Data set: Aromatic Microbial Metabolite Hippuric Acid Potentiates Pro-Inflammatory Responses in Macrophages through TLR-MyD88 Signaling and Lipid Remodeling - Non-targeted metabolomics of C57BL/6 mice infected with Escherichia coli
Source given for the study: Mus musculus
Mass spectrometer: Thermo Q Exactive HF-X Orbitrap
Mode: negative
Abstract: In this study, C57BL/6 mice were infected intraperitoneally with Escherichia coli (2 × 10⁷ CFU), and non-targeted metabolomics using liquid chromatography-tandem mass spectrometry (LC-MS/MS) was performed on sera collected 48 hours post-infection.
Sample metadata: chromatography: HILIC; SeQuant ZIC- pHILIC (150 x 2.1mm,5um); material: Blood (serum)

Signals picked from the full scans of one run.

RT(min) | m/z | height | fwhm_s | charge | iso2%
18.37 | 157.9493 | 1.8e5 | 134 | - | -
18.37 | 296.8934 | 9.3e4 | 31 | - | -
18.39 | 138.0196 | 4.9e6 | 11 | - | -
18.39 | 374.8787 | 1.2e6 | 92 | - | -
18.39 | 78.9590 | 1.0e6 | 7 | - | -
18.39 | 572.8248 | 2.3e5 | 101 | - | -
18.39 | 178.8842 | 1.2e5 | 110 | - | -
18.41 | 234.9358 | 1.4e6 | 109 | - | -
18.41 | 94.9929 | 9.3e5 | 9 | - | -
18.41 | 174.9382 | 1.9e5 | 53 | - | -
18.43 | 115.0764 | 4.1e6 | 11 | - | -
18.43 | 89.0244 | 9.6e5 | 36 | - | -
18.45 | 101.0607 | 4.4e6 | 6 | - | -
18.45 | 174.9749 | 1.7e5 | 14 | - | -
18.45 | 312.9132 | 1.7e5 | 87 | - | -
18.46 | 374.8871 | 1.2e5 | 48 | - | -
18.48 | 116.9284 | 2.0e6 | 6 | - | -
18.48 | 216.9341 | 2.9e5 | 136 | - | -
18.48 | 174.9697 | 1.1e5 | 11 | - | -
18.50 | 138.0195 | 4.8e6 | 9 | - | -
18.50 | 373.8907 | 1.5e5 | 71 | - | -
18.50 | 434.8329 | 1.2e5 | 86 | - | -
18.52 | 115.0763 | 4.5e6 | 10 | - | -
18.52 | 157.1232 | 4.2e6 | 6 | - | -
18.52 | 121.0294 | 3.6e6 | 12 | - | -
18.52 | 174.9614 | 3.5e5 | 9 | - | -
18.54 | 91.0220 | 5.2e6 | 7 | - | -
18.54 | 101.0607 | 4.3e6 | 7 | - | -
18.54 | 87.0451 | 3.2e6 | 12 | - | -
18.54 | 86.9747 | 1.8e6 | 24 | 1 | -
18.54 | 230.9141 | 2.3e5 | 121 | - | -
18.54 | 388.8678 | 1.5e5 | 87 | - | -
18.54 | 724.8170 | 1.0e5 | 39 | - | -
18.56 | 84.0090 | 2.4e6 | 17 | - | -
18.60 | 94.9806 | 5.1e6 | 12 | - | -
18.60 | 73.0294 | 2.2e6 | 6 | - | -
18.60 | 194.9058 | 1.9e6 | 8 | - | -
18.60 | 526.8849 | 1.3e6 | 96 | - | -
18.60 | 78.9590 | 1.0e6 | 22 | - | -
18.60 | 216.9253 | 8.5e5 | 129 | - | -
18.60 | 248.8869 | 2.3e5 | 133 | - | -
18.60 | 250.8824 | 1.1e5 | 102 | - | -
18.60 | 560.8402 | 9.8e4 | 11 | - | -
18.60 | 702.8496 | 9.5e4 | 50 | - | -
18.62 | 272.9241 | 3.7e5 | 96 | - | -
18.65 | 87.0451 | 3.4e6 | 8 | - | -
18.65 | 196.9385 | 2.2e6 | 7 | - | -
18.65 | 214.9367 | 1.8e6 | 9 | 1 | -
18.65 | 94.9928 | 1.1e6 | 7 | - | -
18.65 | 548.8544 | 5.3e5 | 92 | - | -
18.67 | 219.1754 | 3.2e6 | 5 | - | -
18.69 | 174.9611 | 3.5e5 | 22 | - | -
18.75 | 91.0220 | 5.1e6 | 8 | - | -
18.75 | 143.1075 | 4.2e6 | 6 | - | -
18.75 | 234.9234 | 1.8e6 | 14 | - | -
18.75 | 174.9634 | 1.3e5 | 22 | - | -
18.77 | 166.9936 | 7.5e5 | 36 | - | -
18.77 | 352.9248 | 3.0e5 | 111 | - | -
18.77 | 134.9233 | 1.6e5 | 141 | - | -
18.79 | 143.1076 | 4.2e6 | 11 | - | -
18.79 | 101.0607 | 4.1e6 | 7 | - | -
18.79 | 219.1753 | 3.3e6 | 14 | - | -
18.79 | 87.0451 | 3.2e6 | 8 | - | -
18.79 | 73.0294 | 2.3e6 | 5 | - | -
18.79 | 86.9746 | 1.7e6 | 9 | - | -
18.79 | 234.9358 | 1.4e6 | 20 | - | -
18.79 | 372.8903 | 8.3e5 | 102 | - | -
18.79 | 726.7930 | 2.1e5 | 56 | - | -
18.79 | 87.7312 | 1.2e5 | 118 | - | -
18.79 | 726.8092 | 1.0e5 | 44 | - | -
18.79 | 285.9024 | 9.5e4 | 19 | - | -
18.80 | 101.0607 | 4.2e6 | 19 | - | -
18.80 | 121.0294 | 3.5e6 | 14 | - | -
18.80 | 74.9937 | 5.0e5 | 146 | - | -
18.80 | 550.8430 | 2.8e5 | 76 | - | -
18.80 | 461.8662 | 1.3e5 | 61 | - | -
18.80 | 272.9336 | 1.3e5 | 122 | - | -
18.82 | 115.0763 | 4.3e6 | 11 | - | -
18.82 | 129.0920 | 2.2e6 | 27 | - | -
18.82 | 214.9366 | 1.9e6 | 15 | - | -
18.82 | 78.9590 | 1.0e6 | 10 | - | -
18.82 | 91.9314 | 1.2e5 | 70 | - | -
18.84 | 89.0243 | 8.7e5 | 16 | - | -
18.84 | 93.0012 | 8.1e5 | 12 | - | -
18.84 | 249.8848 | 2.6e5 | 140 | - | -
18.88 | 138.0195 | 4.7e6 | 12 | - | -
18.90 | 91.0220 | 5.1e6 | 5 | - | -
18.90 | 101.0607 | 4.3e6 | 11 | - | -
18.90 | 157.1232 | 4.3e6 | 11 | - | -
18.90 | 120.9722 | 1.7e5 | 84 | - | -
18.90 | 76.9913 | 9.7e4 | 23 | - | -
18.92 | 94.9929 | 1.2e6 | 11 | - | -
18.94 | 252.9340 | 8.5e5 | 136 | - | -
18.94 | 330.9114 | 3.3e5 | 129 | - | -
18.94 | 312.9008 | 2.9e5 | 128 | - | -
18.94 | 156.9436 | 2.0e5 | 10 | - | -
18.96 | 90.9713 | 5.3e5 | 160 | - | -
18.96 | 96.9600 | 2.3e5 | 111 | - | -
18.96 | 294.8900 | 1.9e5 | 9 | - | -
18.97 | 94.9929 | 1.1e6 | 10 | - | -
19.01 | 78.9586 | 3.3e5 | 10 | - | -
19.01 | 90.9335 | 2.2e5 | 160 | - | -
19.01 | 172.9703 | 1.6e5 | 38 | - | -
19.03 | 143.1076 | 4.0e6 | 8 | - | -
19.03 | 195.9057 | 1.3e6 | 7 | - | -
19.03 | 140.9655 | 2.1e5 | 21 | 1 | -
19.03 | 276.9110 | 1.3e5 | 22 | - | -
19.05 | 172.9579 | 6.4e5 | 6 | - | -
19.07 | 93.0346 | 4.2e6 | 7 | - | -
19.07 | 115.0764 | 4.0e6 | 11 | - | -
19.07 | 73.0295 | 2.2e6 | 14 | - | -
19.07 | 192.9113 | 4.5e5 | 24 | - | -
19.07 | 118.9268 | 2.0e5 | 30 | - | -
19.07 | 196.9027 | 1.9e5 | 23 | - | -
19.07 | 216.8538 | 1.8e5 | 14 | - | -
19.07 | 180.9581 | 1.4e5 | 26 | - | -
19.09 | 195.9058 | 1.4e6 | 19 | 1 | 3
19.09 | 117.9286 | 8.6e5 | 24 | 1 | -
19.09 | 196.9048 | 1.3e5 | 21 | - | -
19.11 | 274.9160 | 1.8e5 | 44 | - | -
19.13 | 157.1233 | 3.9e6 | 14 | - | -
19.13 | 121.0294 | 3.5e6 | 5 | - | -
19.13 | 196.9386 | 2.1e6 | 15 | - | -
19.13 | 272.8833 | 1.2e6 | 53 | - | -
19.13 | 218.9206 | 2.8e5 | 27 | - | -
19.13 | 258.9130 | 2.7e5 | 24 | - | -
19.13 | 297.1529 | 2.3e5 | 17 | - | -
19.15 | 250.9477 | 1.5e5 | 41 | - | -
19.15 | 436.8407 | 1.0e5 | 30 | - | -
19.17 | 350.8606 | 1.6e5 | 56 | - | -
19.17 | 256.9055 | 1.5e5 | 27 | - | -
19.18 | 96.9697 | 8.2e5 | 5 | - | -
19.18 | 273.8832 | 2.0e5 | 31 | - | -
19.20 | 93.0346 | 4.6e6 | 7 | - | -
19.20 | 115.0764 | 4.3e6 | 5 | - | -
19.20 | 156.9461 | 2.8e6 | 8 | - | -
19.20 | 129.0921 | 2.2e6 | 6 | - | -
19.20 | 76.9700 | 3.5e5 | 24 | - | -
19.20 | 78.9590 | 3.3e5 | 45 | - | -
19.20 | 390.8908 | 1.3e5 | 24 | - | -
19.20 | 278.8873 | 1.2e5 | 29 | - | -
19.20 | 356.9079 | 1.1e5 | 18 | - | -
19.20 | 412.8726 | 9.7e4 | 22 | - | -
19.22 | 86.9747 | 4.0e5 | 23 | - | -
19.22 | 416.8666 | 1.8e5 | 25 | - | -
19.24 | 293.1797 | 9.4e4 | 8 | - | -
19.26 | 121.0294 | 3.6e6 | 8 | - | -
19.26 | 325.1843 | 8.1e5 | 17 | 1 | 5
19.26 | 265.1480 | 8.1e5 | 17 | - | -
19.26 | 96.9697 | 7.4e5 | 8 | - | -
19.26 | 311.1688 | 7.0e5 | 17 | 1 | -
19.26 | 235.1214 | 2.4e5 | 16 | 1 | -
19.26 | 208.0979 | 2.4e5 | 13 | 1 | -
19.26 | 339.1999 | 1.8e5 | 18 | 1 | -
19.26 | 90.0097 | 1.4e5 | 11 | - | -
19.26 | 389.1889 | 1.1e5 | 16 | - | -
19.28 | 328.9251 | 1.7e5 | 43 | - | -
19.30 | 157.1233 | 4.3e6 | 10 | - | -
19.30 | 76.9700 | 3.9e5 | 5 | - | -
19.30 | 233.1911 | 3.1e5 | 11 | 1 | -
19.30 | 234.8722 | 1.4e5 | 102 | - | -
19.32 | 87.0451 | 3.4e6 | 25 | - | -
19.34 | 138.0196 | 5.1e6 | 35 | - | -
19.34 | 93.0013 | 8.5e5 | 29 | - | -
19.34 | 96.9697 | 8.4e5 | 8 | - | -
19.34 | 112.9855 | 8.2e5 | 13 | - | -
19.34 | 166.9936 | 7.8e5 | 9 | - | -
19.34 | 240.8708 | 2.4e5 | 81 | - | -
19.34 | 248.9733 | 2.4e5 | 11 | - | -
19.34 | 406.9025 | 1.2e5 | 33 | - | -
19.34 | 314.8858 | 1.0e5 | 38 | - | -
19.37 | 115.0764 | 4.7e6 | 6 | - | -
19.37 | 73.0295 | 2.4e6 | 21 | - | -
19.37 | 89.0244 | 9.0e5 | 23 | - | -
19.37 | 166.9573 | 1.6e5 | 135 | - | -
19.37 | 133.0658 | 1.2e5 | 16 | - | -
19.39 | 172.9579 | 2.6e6 | 16 | - | -
19.39 | 76.9700 | 4.5e5 | 6 | - | -
19.39 | 154.9473 | 4.2e5 | 55 | - | -
19.39 | 122.9675 | 2.8e5 | 125 | - | -
19.39 | 184.9679 | 1.0e5 | 114 | - | -
19.41 | 204.9132 | 1.1e5 | 42 | - | -
19.43 | 87.0451 | 3.5e6 | 6 | - | -
19.43 | 129.0921 | 2.4e6 | 13 | - | -
19.45 | 101.0607 | 4.8e6 | 7 | - | -
19.45 | 143.1077 | 4.8e6 | 21 | - | -
19.45 | 157.1233 | 4.6e6 | 10 | - | -
19.45 | 237.1245 | 1.3e6 | 27 | - | -
19.45 | 115.0400 | 7.5e5 | 39 | - | -
19.45 | 170.9969 | 5.1e5 | 46 | - | -
19.45 | 232.9247 | 3.3e5 | 56 | - | -
19.45 | 228.9318 | 3.1e5 | 30 | - | -
19.45 | 188.9393 | 2.5e5 | 103 | - | -
19.47 | 171.1390 | 1.6e6 | 48 | - | -
19.47 | 173.9574 | 2.9e5 | 37 | - | -
19.47 | 134.9730 | 1.3e5 | 76 | - | -
19.51 | 235.9536 | 1.3e5 | 19 | - | -
19.55 | 87.0451 | 3.6e6 | 9 | - | -
19.55 | 129.0920 | 2.5e6 | 7 | - | -
19.55 | 112.9856 | 9.0e5 | 11 | - | -
